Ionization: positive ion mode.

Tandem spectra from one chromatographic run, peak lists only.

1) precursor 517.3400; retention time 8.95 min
strong (>30%): 517.344
medium (5-30%): 84.050 86.101 149.103 199.189 201.130 223.173 227.187 244.088 254.136 306.163 371.399 375.282 441.314 473.357 474.335 474.361 488.315

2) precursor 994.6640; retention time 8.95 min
strong (>30%): 86.100 185.166 199.186 201.129 227.181 245.191 310.212 314.185 324.222 328.214 342.208 423.303 427.261 437.305 441.267 441.308 455.331
medium (5-30%): 328.188

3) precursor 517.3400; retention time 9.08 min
strong (>30%): 473.350 517.341
medium (5-30%): 84.049 86.096 97.111 173.139 254.133 255.180 325.178 403.353 442.330 443.306 443.325 443.343 457.790 473.493 474.340 476.827

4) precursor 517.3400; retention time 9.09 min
strong (>30%): 473.352 517.342
medium (5-30%): 105.073 119.047 183.115 203.161 254.139 255.181 373.221 376.280 441.328 443.338 444.337 465.352 473.456 474.350 474.373 487.341

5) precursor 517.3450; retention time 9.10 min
strong (>30%): 473.348 474.355 517.340
medium (5-30%): 135.082 254.121 254.135 254.147 255.181 267.188 305.981 432.058 441.322 443.341 444.342 475.337
weak (<5%): 156.119 199.192 240.091

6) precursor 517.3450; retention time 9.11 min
strong (>30%): 473.352 517.339
medium (5-30%): 102.057 147.083 201.129 254.137 255.177 292.187 354.679 441.336 443.341 444.353 474.341 474.366 475.350 476.337 486.260 487.340

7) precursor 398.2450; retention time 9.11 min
strong (>30%): 149.029
medium (5-30%): 121.033 150.033 240.109 266.091
weak (<5%): 93.037 239.063 252.073 267.097 268.102 296.135

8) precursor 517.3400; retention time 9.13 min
strong (>30%): 473.349 474.355 517.343
medium (5-30%): 86.099 254.134 254.232 361.226 377.203 441.327 443.342 487.325 488.339
weak (<5%): 95.091 199.184 240.241 444.350 484.113 486.307

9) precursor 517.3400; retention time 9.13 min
strong (>30%): 473.348 517.337
medium (5-30%): 254.134 255.175 441.325 442.322 443.341 474.353 487.321
weak (<5%): 199.181 201.131 203.890 323.163 404.271 431.294 441.301 444.347 475.362

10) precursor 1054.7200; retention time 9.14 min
strong (>30%): 370.268 483.355
medium (5-30%): 86.101 199.187 201.130 227.183 240.240 328.196 342.273 371.271 441.282 484.360 596.442 685.466
weak (<5%): 229.125 326.250 342.212 352.255

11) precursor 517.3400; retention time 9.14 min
strong (>30%): 443.339 473.350 517.338
medium (5-30%): 86.102 201.130 254.138 255.180 441.323 444.336 458.800 474.352 488.340
weak (<5%): 118.035 183.120 351.238 475.357 485.314 508.176

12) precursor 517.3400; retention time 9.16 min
strong (>30%): 473.351 474.350 517.346
medium (5-30%): 72.079 84.050 86.101 102.064 105.072 159.119 254.139 255.177 352.230 371.263 376.246 441.318 443.330 444.354 474.373

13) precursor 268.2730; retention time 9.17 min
strong (>30%): 86.101 268.273
medium (5-30%): 84.084
weak (<5%): 69.075 87.104 140.112 142.131 156.148

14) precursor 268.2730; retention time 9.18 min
strong (>30%): 86.100 268.272
weak (<5%): 69.074 87.104 140.109 142.128 156.145 170.164

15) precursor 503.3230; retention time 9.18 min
strong (>30%): 389.258 441.319 459.337 503.328
medium (5-30%): 81.073 114.099 157.068 191.073 337.174 347.060 388.250 390.265 426.805 442.323 460.329 461.360 485.318 486.320

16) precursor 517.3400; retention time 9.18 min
strong (>30%): 255.183 473.353 474.352 475.349
medium (5-30%): 86.102 133.104 201.128 227.181 370.158 399.139 403.285 404.268 441.329 444.341 446.313 457.773 458.809 476.806

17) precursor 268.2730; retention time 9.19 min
strong (>30%): 86.100 268.272
medium (5-30%): 84.084 170.157
weak (<5%): 69.074 87.103 95.097 109.105 112.078 142.126 143.128 156.145 213.116

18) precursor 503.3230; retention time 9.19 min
strong (>30%): 389.259 441.323 503.325
medium (5-30%): 105.075 107.085 135.087 291.172 298.239 388.074 390.251 442.324 459.337 485.308 485.354 487.321
weak (<5%): 230.099 285.116 482.064

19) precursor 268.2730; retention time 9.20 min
strong (>30%): 86.101 268.272
medium (5-30%): 84.087 156.146
weak (<5%): 87.104 91.059 95.088 103.957 112.079 131.091 140.109 142.073 142.129

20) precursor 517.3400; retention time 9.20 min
strong (>30%): 86.100 473.352 517.342
medium (5-30%): 72.086 84.047 87.103 116.067 199.185 201.131 247.139 293.986 338.238 363.212 441.322 443.331 444.348 486.316 491.255

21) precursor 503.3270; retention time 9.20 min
strong (>30%): 389.256 503.329
medium (5-30%): 390.253 441.315 456.099 459.346 460.338 485.314 486.320
weak (<5%): 116.072 157.070 165.054 212.153 287.977 302.110 410.250 443.325 461.312

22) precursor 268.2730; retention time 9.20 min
strong (>30%): 86.100 268.272
medium (5-30%): 87.100 112.079 156.146
weak (<5%): 69.075 79.057 81.072 84.087 85.102 88.098 96.942 139.960 140.115 142.130 152.069 168.098

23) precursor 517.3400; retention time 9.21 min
strong (>30%): 86.100 517.346
medium (5-30%): 95.090 110.063 122.993 150.139 169.138 201.134 205.206 215.106 348.152 356.265 375.284 390.087 394.710 443.328 473.360 474.349

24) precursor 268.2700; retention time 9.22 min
strong (>30%): 86.100 268.272
medium (5-30%): 87.102 154.084 156.147
weak (<5%): 69.072 71.089 84.084 102.093 107.088 126.098 130.075 140.058 143.125 146.099 157.112 183.120 197.144

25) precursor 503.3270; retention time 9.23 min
strong (>30%): 389.257 441.324 503.329
medium (5-30%): 86.101 165.061 362.836 390.243 390.272 442.320 459.336 460.341 485.315 486.317
weak (<5%): 95.056 125.028 243.009 430.132 459.376

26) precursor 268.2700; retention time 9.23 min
strong (>30%): 86.100 268.272
medium (5-30%): 69.075 102.095 112.081
weak (<5%): 84.086 91.061 93.076 95.088 106.077 108.098 147.083 155.082 166.076 184.171 190.114 197.105 255.129

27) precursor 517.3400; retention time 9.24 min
strong (>30%): 473.338 517.344
medium (5-30%): 86.099 88.076 102.059 130.052 199.182 201.132 201.144 204.993 324.996 342.273 390.081 441.313 458.822 475.334 476.218 477.498

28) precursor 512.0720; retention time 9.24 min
strong (>30%): 468.040 470.037 494.058 496.056
medium (5-30%): 328.902 330.899 368.921 369.924 370.921 409.956 437.981 469.047 471.041 495.062 497.055
weak (<5%): 309.960 320.930 360.952

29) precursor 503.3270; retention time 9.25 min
strong (>30%): 503.327
medium (5-30%): 84.048 86.097 95.088 169.104 170.123 201.128 245.192 260.088 389.257 396.264 396.833 441.306 441.360 459.338 460.324 485.323 487.316

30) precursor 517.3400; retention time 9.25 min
strong (>30%): 473.350 517.346
medium (5-30%): 86.102 130.055 227.268 296.239 332.895 419.144 424.048 441.326 442.335 443.346 445.335 474.343 475.356 476.354 498.046 499.054

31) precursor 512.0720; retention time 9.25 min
strong (>30%): 468.040 470.040 494.056 496.056
medium (5-30%): 328.905 330.902 368.921 370.920 409.955 469.045 471.042 495.062
weak (<5%): 326.910 363.955 394.941 395.937 439.999 460.061

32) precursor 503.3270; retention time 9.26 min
strong (>30%): 86.101 389.247 441.321 503.328
medium (5-30%): 84.047 123.117 128.071 181.158 181.178 199.192 201.130 209.030 229.129 311.223 389.268 390.261 416.851 442.340

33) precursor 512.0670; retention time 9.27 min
strong (>30%): 468.044 470.040 494.058 496.057
medium (5-30%): 328.907 368.920 369.928 370.920 409.954 426.034 469.044 471.047 495.059 497.063
weak (<5%): 330.894 361.956 363.945 398.151

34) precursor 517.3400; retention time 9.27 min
strong (>30%): 473.352 474.354 517.341
medium (5-30%): 86.101 441.324 442.320 443.334 444.330 475.349
weak (<5%): 157.159 169.134 346.876 351.124 445.335 472.055 487.327 489.331 498.044

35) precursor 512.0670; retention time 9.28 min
strong (>30%): 468.042 470.040 494.059 496.055
medium (5-30%): 328.905 330.896 361.961 368.923 370.923 383.936 409.957 469.039 471.037 495.062 497.060 512.072
weak (<5%): 172.122 320.926

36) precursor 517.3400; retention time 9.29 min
strong (>30%): 441.325 473.348 517.341
medium (5-30%): 443.336 444.339 474.350 475.350 499.054
weak (<5%): 169.134 199.185 201.129 215.139 307.189 351.234 371.927 474.025 485.298 498.048

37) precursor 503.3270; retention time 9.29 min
strong (>30%): 86.102 201.131
medium (5-30%): 84.049 102.059 156.108 171.121 181.163 199.187 215.108 296.229 297.197 324.198 389.261 441.299 441.326 459.331 485.319 503.329

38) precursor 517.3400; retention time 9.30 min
strong (>30%): 441.324 473.353 517.341
medium (5-30%): 430.897 442.327 443.339 474.358
weak (<5%): 86.101 95.089 97.112 150.130 157.106 172.125 201.134 217.143 444.348 472.039 487.327

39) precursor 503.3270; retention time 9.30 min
strong (>30%): 84.050 86.100 201.132
medium (5-30%): 72.085 102.058 154.164 170.127 183.117 185.172 199.190 213.174 227.182 283.226 296.233 324.219 342.240 389.249 503.326

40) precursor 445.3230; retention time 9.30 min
strong (>30%): 93.074 95.090 105.075 107.087 119.091 128.064 131.091 133.105 143.091 145.106 155.092 157.106 159.122 169.109 181.107 183.123 197.138 249.174

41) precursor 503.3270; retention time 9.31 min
strong (>30%): 84.048 86.100 199.188 201.129
medium (5-30%): 72.085 102.059 130.055 154.161 183.117 185.172 195.182 227.181 229.125 296.223 324.225 328.194 342.233 503.329

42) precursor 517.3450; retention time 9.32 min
strong (>30%): 473.350 474.355 517.339
medium (5-30%): 169.142 201.134 441.318 442.321 443.341 487.331
weak (<5%): 86.097 145.109 229.087 362.900 443.236 444.340 472.045 485.304 499.034

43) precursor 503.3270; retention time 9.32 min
strong (>30%): 86.101
medium (5-30%): 72.085 84.049 87.105 95.091 102.059 130.052 154.163 183.119 185.172 199.187 201.130 227.183 229.126 296.223 324.228 342.235 503.331

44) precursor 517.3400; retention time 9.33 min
strong (>30%): 443.334 473.351 517.342
medium (5-30%): 86.102 291.928 401.278 441.300 443.376 444.344 463.063 474.344 483.028 487.329 498.058
weak (<5%): 302.915 336.233 370.266 475.356

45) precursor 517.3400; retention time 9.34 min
strong (>30%): 473.356 474.358 517.343
medium (5-30%): 130.056 243.135 267.114 282.194 328.203 343.007 351.234 365.938 441.326 443.345 444.349 471.342 472.048 473.041 487.336

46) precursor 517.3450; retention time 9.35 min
strong (>30%): 443.332 473.346 487.325 517.339
medium (5-30%): 111.085 133.105 181.105 187.152 278.882 318.042 332.891 365.197 383.187 441.324 451.270 454.340 472.029 474.357

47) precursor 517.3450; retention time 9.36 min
strong (>30%): 473.348 517.341
medium (5-30%): 119.087 195.153 268.164 300.938 340.216 350.236 363.197 385.250 443.338 443.358 444.337 471.046 472.029 473.038 474.354 502.410

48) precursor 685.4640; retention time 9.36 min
strong (>30%): 86.101 199.186 201.130 227.181 328.201
medium (5-30%): 72.085 185.172 213.166 215.108 228.185 229.124 245.198 267.252 296.256 328.180 340.263 342.207 441.282

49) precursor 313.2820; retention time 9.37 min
strong (>30%): 67.058 71.089 79.060 81.074 85.106 93.075 95.090 109.106 191.010 207.039 248.998 265.029
medium (5-30%): 192.985 203.004 205.028 208.034 252.950 267.011

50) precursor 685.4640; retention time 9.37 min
strong (>30%): 86.100 199.186 201.131 227.183
medium (5-30%): 154.162 183.115 185.170 187.115 200.189 202.130 215.110 216.115 228.187 229.128 245.191 295.249 328.195 441.277

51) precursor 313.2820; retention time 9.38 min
strong (>30%): 95.090 136.045 191.003 207.037 248.996
medium (5-30%): 71.089 73.051 79.056 81.074 85.108 91.055 93.076 107.087 137.021 205.023 219.116 250.974 265.035

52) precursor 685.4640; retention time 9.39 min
strong (>30%): 86.100 199.187 201.128 227.182
medium (5-30%): 154.160 183.122 185.169 200.190 228.185 229.124 245.195 267.253 281.232 295.238 296.207 328.203 329.201 342.212

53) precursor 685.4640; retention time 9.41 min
strong (>30%): 86.099 199.187 201.129 227.183
medium (5-30%): 72.085 154.168 169.100 185.173 200.191 213.167 215.110 229.125 245.196 296.212 328.195 329.195 342.206 342.224

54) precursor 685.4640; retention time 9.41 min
strong (>30%): 86.100 199.186 201.131 227.181
medium (5-30%): 154.159 183.122 185.171 200.189 202.132 203.131 215.112 228.185 229.126 253.232 328.200 342.209 397.251 413.281

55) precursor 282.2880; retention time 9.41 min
strong (>30%): 69.072 79.058 81.074 83.089 91.057 93.074 95.089 97.068 107.091 121.105
medium (5-30%): 67.057 77.042 86.064 97.106 100.080 109.105 111.085 135.121

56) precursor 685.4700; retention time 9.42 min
strong (>30%): 86.100 199.188 201.131 227.183
medium (5-30%): 154.166 183.118 185.171 187.113 202.131 215.112 228.186 229.124 245.191 267.250 295.240 296.203 328.195 342.211

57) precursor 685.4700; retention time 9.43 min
strong (>30%): 86.101 199.187 201.130 227.182
medium (5-30%): 154.163 183.120 185.171 200.191 215.106 228.184 229.125 245.194 267.249 296.204 325.183 328.195 342.211
weak (<5%): 297.194

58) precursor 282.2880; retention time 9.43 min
strong (>30%): 67.059 69.074 79.059 81.073 83.089 91.058 93.074 95.089 97.068 97.104 107.091
medium (5-30%): 77.042 83.054 86.063 86.102 100.080 121.104 135.121

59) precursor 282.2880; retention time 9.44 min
strong (>30%): 69.073 79.058 81.073 83.089 91.059 93.076 95.090 97.068 97.106 107.089
medium (5-30%): 67.056 77.041 92.063 100.082 111.085 111.119 121.105 135.121

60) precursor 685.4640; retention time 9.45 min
strong (>30%): 86.100 199.186 201.131 227.183
medium (5-30%): 154.163 183.118 185.170 200.193 213.167 228.183 229.126 245.193 267.252 296.204 328.196 342.205 441.280
weak (<5%): 253.237
